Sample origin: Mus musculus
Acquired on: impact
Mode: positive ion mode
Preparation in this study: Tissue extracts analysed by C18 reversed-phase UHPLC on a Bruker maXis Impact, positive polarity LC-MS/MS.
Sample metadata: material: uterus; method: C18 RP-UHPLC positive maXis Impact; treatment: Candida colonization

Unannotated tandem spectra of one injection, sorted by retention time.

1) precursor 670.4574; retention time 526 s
117.091;2, 184.074;2, 226.956;1
283.262;1, 311.298;1, 312.298;1
389.249;1, 447.301;1, 505.337;1
563.377;1, 621.420;1, 667.425;1
668.443;1, 670.458;100

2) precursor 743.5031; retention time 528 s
86.097;3, 146.981;2, 184.072;100
185.077;3, 200.952;1, 311.301;1
537.522;3, 538.519;1, 559.510;2
603.531;2, 605.553;1, 683.496;6
684.494;2, 741.458;1, 743.503;27

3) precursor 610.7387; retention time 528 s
184.075;9, 200.948;9, 610.731;100

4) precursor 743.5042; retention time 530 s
86.098;1, 146.981;3, 184.072;100
185.076;4, 537.522;1, 605.553;1
683.501;4, 684.500;2, 740.685;1
743.502;21

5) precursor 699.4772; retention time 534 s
184.072;5, 226.951;3, 311.293;100
312.297;26, 313.299;4, 389.244;1
447.289;1, 664.442;1, 696.649;24
697.652;15, 699.476;79

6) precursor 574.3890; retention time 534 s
571.418;10, 572.040;4, 574.387;100

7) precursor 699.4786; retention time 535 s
117.092;2, 184.072;2, 311.204;1
311.231;2, 311.293;66, 312.296;21
313.300;2, 331.209;1, 389.253;1
505.335;1, 621.422;1, 664.442;1
664.940;1, 696.648;14, 697.379;1
697.479;1, 697.654;10, 699.477;100

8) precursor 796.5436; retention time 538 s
86.097;6, 146.980;13, 184.072;100
185.075;8, 573.485;3, 611.468;5
612.466;3, 613.478;56, 614.482;21
615.487;6, 735.455;4, 737.471;46
738.474;18, 739.477;6, 780.557;5
794.536;35, 795.040;32, 796.545;45

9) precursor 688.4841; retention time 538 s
117.092;36, 175.132;19, 184.074;20
339.286;16, 353.230;18, 371.236;15
389.251;32, 409.253;15, 445.290;14
447.292;50, 448.297;16, 505.329;30
563.369;20, 621.418;17, 679.466;16
685.464;100, 686.463;59, 688.478;48

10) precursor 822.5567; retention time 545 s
86.097;3, 146.982;5, 184.072;100
185.074;7, 637.480;16, 638.484;8
639.490;12, 640.501;4, 761.473;16
762.472;9, 763.486;13, 764.489;4
804.551;4, 806.560;3, 819.530;3
819.591;3, 820.546;14, 822.559;14

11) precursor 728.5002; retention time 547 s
157.115;1, 184.072;12, 233.176;1
320.860;2, 341.304;2, 342.308;1
388.850;1, 585.476;2, 586.489;1
589.469;2, 679.461;1, 725.458;2
725.522;1, 726.516;1, 728.496;100

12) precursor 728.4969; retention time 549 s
117.092;1, 148.995;1, 157.118;1
184.072;7, 320.862;1, 341.304;1
389.246;2, 447.299;1, 503.308;1
505.329;1, 563.372;1, 585.482;2
586.495;1, 589.480;2, 679.470;1
725.452;1, 726.507;1, 728.495;100

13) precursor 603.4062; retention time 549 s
158.962;5, 184.071;7, 226.948;6
265.964;5, 473.301;4, 600.728;37
601.063;31, 601.399;18, 601.466;12
601.729;9, 603.406;100

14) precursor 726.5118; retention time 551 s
121.102;21, 146.980;29, 158.962;33
184.071;100, 184.891;23, 185.076;21
226.945;44, 252.877;21, 320.861;32
339.288;22, 341.307;25, 361.274;22
447.277;29, 563.371;26, 589.480;19
724.673;27

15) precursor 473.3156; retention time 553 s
200.948;2, 249.066;18, 250.069;2
305.128;49, 306.131;11, 361.190;100
362.194;27, 363.194;3, 417.251;19
418.253;6, 473.320;4

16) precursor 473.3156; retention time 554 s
249.065;33, 305.128;68, 306.130;13
361.189;100, 362.195;26, 417.254;23
418.257;9

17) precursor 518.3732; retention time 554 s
184.888;6, 249.065;5, 305.130;20
306.125;5, 361.189;100, 362.193;21
417.253;64, 418.252;12, 451.369;10
452.380;6, 473.315;27, 474.317;17

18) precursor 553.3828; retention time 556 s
90.976;4, 216.920;3, 550.624;35
551.319;8, 551.624;12, 553.381;100

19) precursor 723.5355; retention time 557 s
86.096;3, 125.000;2, 146.981;10
184.072;100, 185.074;6, 359.254;2
361.273;2, 540.472;38, 541.469;14
664.464;24, 665.468;15, 666.473;3
698.122;3, 698.463;4, 699.122;3
720.592;5, 721.596;3, 723.538;20

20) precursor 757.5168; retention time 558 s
81.071;1, 86.097;4, 104.106;1
125.000;4, 146.980;7, 184.071;100
185.076;4, 216.921;1, 226.946;2
313.267;2, 551.501;1, 573.484;2
574.489;1, 577.517;2, 615.479;1
697.470;2, 755.506;4, 757.515;75

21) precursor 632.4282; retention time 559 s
90.979;3, 104.102;2, 158.963;5
184.887;2, 226.948;19, 571.368;7
572.377;3, 629.406;9, 629.521;2
629.737;14, 630.074;8, 630.435;4
632.426;100

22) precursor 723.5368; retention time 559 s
86.098;8, 146.981;9, 148.994;3
158.963;3, 184.071;100, 185.073;7
540.471;30, 541.476;13, 542.478;3
664.464;26, 665.465;13, 666.467;2
698.129;4, 698.461;4, 720.585;7
721.483;2, 721.587;5, 723.535;14

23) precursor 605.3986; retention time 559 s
129.989;4, 184.072;27, 226.948;7
265.961;6, 590.461;3, 602.466;20
603.471;7, 605.399;100

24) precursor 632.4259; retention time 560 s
90.978;3, 158.964;10, 184.070;3
226.949;25, 571.370;7, 629.406;12
629.740;20, 630.074;14, 630.447;4
632.427;100

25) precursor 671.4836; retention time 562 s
158.962;2, 184.072;9, 226.951;2
265.955;3, 311.293;2, 335.214;5
336.218;4, 391.240;5, 561.364;2
668.773;34, 669.107;41, 669.293;2
669.449;29, 669.778;12, 671.482;100

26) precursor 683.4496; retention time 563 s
216.920;4, 226.948;9, 311.243;5
311.291;100, 312.294;23, 398.359;40
399.365;11, 679.511;7, 680.445;8
680.509;21, 681.523;6, 683.451;64

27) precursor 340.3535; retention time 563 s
88.076;11, 184.887;2, 338.340;9
340.355;100

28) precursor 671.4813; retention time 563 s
129.987;2, 184.073;6, 226.948;3
265.955;2, 283.256;2, 312.293;3
335.215;7, 391.240;4, 668.444;3
668.713;3, 668.773;41, 669.108;44
669.443;40, 669.777;12, 671.481;100

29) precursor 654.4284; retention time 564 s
226.948;12, 651.389;5, 654.431;100

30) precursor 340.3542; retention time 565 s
88.076;12, 89.080;1, 338.339;4
340.354;100

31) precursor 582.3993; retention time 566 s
90.978;2, 158.962;3, 184.073;4
184.887;3, 582.399;100

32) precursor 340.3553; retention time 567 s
88.078;8, 338.338;12, 340.354;100

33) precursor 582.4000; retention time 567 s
158.960;2, 173.157;2, 184.886;3
226.949;4, 252.871;3, 320.861;2
582.401;100

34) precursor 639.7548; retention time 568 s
129.990;5, 184.071;5, 226.951;6
283.259;5, 636.416;5, 639.754;100

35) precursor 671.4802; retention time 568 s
129.983;2, 158.959;1, 184.071;6
283.259;1, 311.294;3, 312.292;2
335.216;5, 336.217;3, 391.238;4
392.249;1, 668.090;1, 668.409;1
668.444;2, 668.769;8, 669.104;12
669.442;8, 669.772;2, 671.482;100

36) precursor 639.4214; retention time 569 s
158.962;4, 226.953;4, 265.961;4
283.259;3, 639.421;100

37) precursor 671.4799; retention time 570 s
158.964;1, 184.069;3, 226.951;1
265.960;2, 335.217;11, 391.246;3
392.238;1, 654.092;1, 668.458;1
668.772;6, 669.104;5, 669.440;5
669.652;1, 669.768;1, 671.480;100

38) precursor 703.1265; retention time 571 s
86.098;2, 104.108;2, 124.998;2
158.962;3, 184.071;100, 185.074;5
223.062;4, 226.948;13, 285.005;2
294.934;1, 299.060;3, 355.061;4
359.022;2, 362.920;3, 398.367;2
605.540;2, 701.549;3, 703.127;28

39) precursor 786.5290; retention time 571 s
146.981;4, 164.008;3, 184.071;100
185.074;6, 207.996;4, 341.301;3
601.510;2, 603.528;7, 604.535;3
605.546;15, 606.548;4, 625.516;4
643.467;4, 725.503;2, 783.481;3
784.483;5, 784.572;3, 786.534;39

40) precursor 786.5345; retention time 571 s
120.965;3, 146.979;3, 164.007;3
184.071;100, 185.074;8, 341.302;3
601.514;3, 603.532;7, 604.532;2
605.547;14, 606.549;4, 625.513;4
643.461;4, 644.467;3, 741.441;2
784.486;4, 784.572;3, 786.535;52

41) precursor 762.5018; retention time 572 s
145.097;3, 184.071;100, 185.074;5
216.921;3, 226.949;6, 311.254;3
577.513;4, 578.520;3, 601.512;8
602.518;3, 621.483;39, 622.486;19
623.490;4, 625.515;3, 759.484;5
760.489;3, 760.579;4, 762.496;5

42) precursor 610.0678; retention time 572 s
104.107;4, 184.070;9, 200.952;9
282.276;8, 283.271;4, 309.328;3
310.307;7, 327.335;7, 447.289;4
565.560;6, 608.389;3, 608.459;4
610.068;100

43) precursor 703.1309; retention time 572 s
124.998;2, 158.962;5, 184.014;1
184.071;100, 185.073;6, 226.947;13
355.064;2, 359.020;2, 362.921;1
699.760;1, 700.432;1, 700.484;1
700.576;2, 701.422;2, 701.488;2
701.571;2, 703.127;19

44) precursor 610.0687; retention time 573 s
115.075;3, 184.071;10, 184.883;4
200.950;8, 282.278;8, 299.306;4
311.306;3, 608.386;4, 610.068;100

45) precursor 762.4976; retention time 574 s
121.101;2, 124.998;2, 133.099;3
158.961;2, 184.071;100, 185.072;6
216.925;3, 226.950;6, 577.513;6
601.508;2, 621.482;17, 622.484;12
623.497;3, 625.517;3, 758.529;2
759.497;2, 760.574;4, 762.499;5

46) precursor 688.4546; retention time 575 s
90.976;5, 158.959;4, 184.070;13
216.917;6, 226.949;7, 250.253;4
352.796;6, 685.459;9, 686.427;6
688.450;100

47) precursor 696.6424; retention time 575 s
158.962;2, 184.038;2, 184.070;15
216.917;3, 218.917;2, 226.948;5
311.290;100, 312.294;19, 353.896;2
673.443;3, 673.775;4, 674.109;5
674.452;2, 694.099;2, 694.414;4
696.644;35

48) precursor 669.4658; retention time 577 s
90.978;5, 158.962;7, 184.074;4
226.948;14, 265.956;5, 311.289;20
312.288;3, 333.198;12, 389.230;6
622.019;10, 629.369;5, 630.370;6
644.415;5, 644.764;8, 666.627;6
667.642;4, 669.465;100

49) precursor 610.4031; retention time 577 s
104.107;12, 184.070;25, 200.949;37
281.296;11, 282.273;20, 299.303;19
310.305;25, 327.334;15, 610.405;100

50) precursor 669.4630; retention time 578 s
90.977;4, 158.963;10, 226.948;13
227.127;4, 311.289;18, 312.296;6
333.198;16, 389.228;6, 622.030;9
629.359;3, 644.092;5, 644.421;5
644.753;4, 645.086;3, 666.197;8
666.431;4, 666.634;3, 669.464;100

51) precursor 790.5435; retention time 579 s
184.071;100, 185.073;8, 265.246;3
341.303;5, 385.266;3, 603.530;10
604.531;4, 605.544;34, 606.550;13
647.498;48, 648.501;24, 649.498;9
786.532;15, 787.034;50, 787.535;34
788.040;13, 788.531;7, 788.603;5

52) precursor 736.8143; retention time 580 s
90.976;6, 147.114;8, 158.963;7
184.069;100, 185.071;6, 226.948;46
311.254;15, 362.929;5, 593.439;5
597.481;60, 598.490;16, 733.774;7
734.481;9, 734.587;5, 736.814;65

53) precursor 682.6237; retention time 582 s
145.098;9, 157.122;10, 226.944;13
311.289;100, 312.292;33, 398.356;44
399.361;6, 542.483;6, 658.766;19
659.100;10, 659.437;10, 679.451;19
679.654;8, 679.904;6, 680.453;10
682.630;55

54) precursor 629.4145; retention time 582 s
90.978;6, 158.961;10, 218.916;11
226.947;13, 264.265;10, 617.414;5
627.908;12, 629.413;100

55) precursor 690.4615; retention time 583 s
124.998;3, 158.963;4, 184.070;90
185.075;6, 216.916;6, 226.947;8
282.274;8, 283.278;5, 313.268;4
547.463;4, 548.459;2, 686.919;2
687.447;4, 688.107;5, 688.444;12
688.782;6, 688.908;3, 690.463;100

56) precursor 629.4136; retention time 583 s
90.978;7, 158.960;7, 218.917;5
226.947;10, 571.372;8, 575.324;4
627.894;6, 629.412;100

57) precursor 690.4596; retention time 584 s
86.096;3, 99.079;2, 158.960;5
184.069;100, 184.885;2, 185.071;5
216.921;5, 218.917;2, 226.947;10
282.274;7, 547.460;7, 548.475;3
686.928;3, 687.451;4, 688.113;6
688.448;8, 688.779;4, 690.461;91

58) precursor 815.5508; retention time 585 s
90.976;1, 99.077;1, 146.979;2
184.070;100, 185.074;5, 186.073;1
207.993;18, 216.921;1, 505.325;2
605.541;3, 627.526;3, 628.518;2
629.542;2, 631.557;1, 812.511;4
813.525;3, 813.663;2, 815.549;82

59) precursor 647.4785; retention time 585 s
158.962;6, 226.949;3, 243.939;3
335.213;7, 611.420;2, 629.413;3
644.089;36, 644.249;3, 644.422;54
644.753;32, 645.090;10, 645.167;3
645.358;4, 645.430;7, 645.544;3
645.752;2, 647.477;100

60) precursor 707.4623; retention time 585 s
129.986;6, 158.961;6, 164.008;7
184.068;17, 200.948;6, 226.945;15
265.954;11, 311.290;29, 312.287;9
528.466;18, 652.460;17, 704.611;10
704.771;6, 705.488;7, 705.577;9
707.464;100

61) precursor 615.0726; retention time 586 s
226.947;9, 611.421;15, 611.916;47
612.354;4, 612.419;23, 612.919;6
613.433;7, 615.071;100

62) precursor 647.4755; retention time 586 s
90.977;2, 164.920;1, 226.945;2
243.938;2, 335.214;7, 336.219;1
391.242;3, 392.237;2, 533.367;3
629.399;2, 644.085;12, 644.422;25
644.759;8, 645.088;7, 645.359;2
645.422;3, 647.477;100

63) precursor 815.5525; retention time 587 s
184.070;69, 185.071;3, 186.115;1
207.994;12, 226.945;3, 447.288;2
605.539;3, 606.539;2, 627.530;3
628.528;3, 629.540;2, 631.556;3
673.507;2, 761.461;2, 812.516;4
813.531;2, 813.667;2, 815.549;100

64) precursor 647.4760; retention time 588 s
142.937;1, 158.964;2, 164.917;1
313.264;3, 335.213;7, 391.240;5
392.245;1, 507.363;1, 629.747;1
644.086;7, 644.424;11, 644.757;7
645.090;3, 645.374;1, 645.460;2
647.476;100

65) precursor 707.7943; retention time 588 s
158.960;6, 164.919;5, 184.070;8
226.943;12, 265.959;13, 311.290;34
312.294;9, 528.464;11, 652.465;14
704.929;5, 705.469;9, 705.578;5
707.795;100

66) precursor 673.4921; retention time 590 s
129.985;2, 158.961;1, 200.949;2
226.949;4, 265.958;2, 335.213;8
336.212;2, 339.291;1, 391.249;2
640.433;1, 671.398;2, 671.479;5
673.491;100

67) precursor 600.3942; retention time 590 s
90.975;5, 158.961;16, 184.885;3
226.924;4, 226.948;24, 597.374;4
600.396;100

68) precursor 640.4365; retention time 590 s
129.986;3, 159.112;3, 200.954;3
226.949;3, 293.207;2, 311.291;3
313.268;4, 614.731;6, 615.077;4
615.415;3, 638.428;3, 638.592;2
638.742;10, 640.438;100

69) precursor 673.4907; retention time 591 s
129.989;2, 158.961;1, 184.070;1
200.947;2, 226.950;2, 265.958;3
335.212;8, 336.219;1, 391.241;3
559.388;2, 573.408;2, 640.938;3
653.400;1, 653.669;1, 654.171;1
670.463;1, 671.473;4, 673.491;100

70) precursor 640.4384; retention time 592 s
115.109;2, 145.102;2, 226.947;3
283.256;2, 614.743;2, 638.741;9
640.436;100

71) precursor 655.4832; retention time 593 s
90.976;5, 158.961;4, 216.921;3
226.948;4, 301.211;4, 319.220;8
320.220;3, 320.857;3, 337.269;3
653.423;7, 653.751;5, 653.907;4
655.481;100

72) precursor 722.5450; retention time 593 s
184.070;11, 185.073;1, 216.918;1
226.949;1, 397.270;1, 655.479;3
656.484;2, 664.457;2, 678.433;1
679.110;1, 718.986;1, 719.482;27
719.803;1, 719.986;21, 720.489;13
720.579;1, 720.986;5, 722.545;100

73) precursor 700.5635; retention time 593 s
119.083;5, 184.069;8, 226.947;11
252.266;15, 264.264;100, 265.268;21
266.273;3, 282.274;16, 311.289;11
312.292;7, 490.494;2, 502.490;8
520.498;17, 521.504;5, 678.440;4
682.553;11, 683.559;3, 697.648;3

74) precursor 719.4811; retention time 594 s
157.120;5, 184.069;45, 185.071;5
226.948;5, 252.873;4, 575.491;7
577.506;9, 655.477;7, 675.422;7
678.103;4, 716.440;5, 716.503;4
716.800;11, 717.126;19, 717.455;25
717.527;7, 717.778;9, 719.486;100
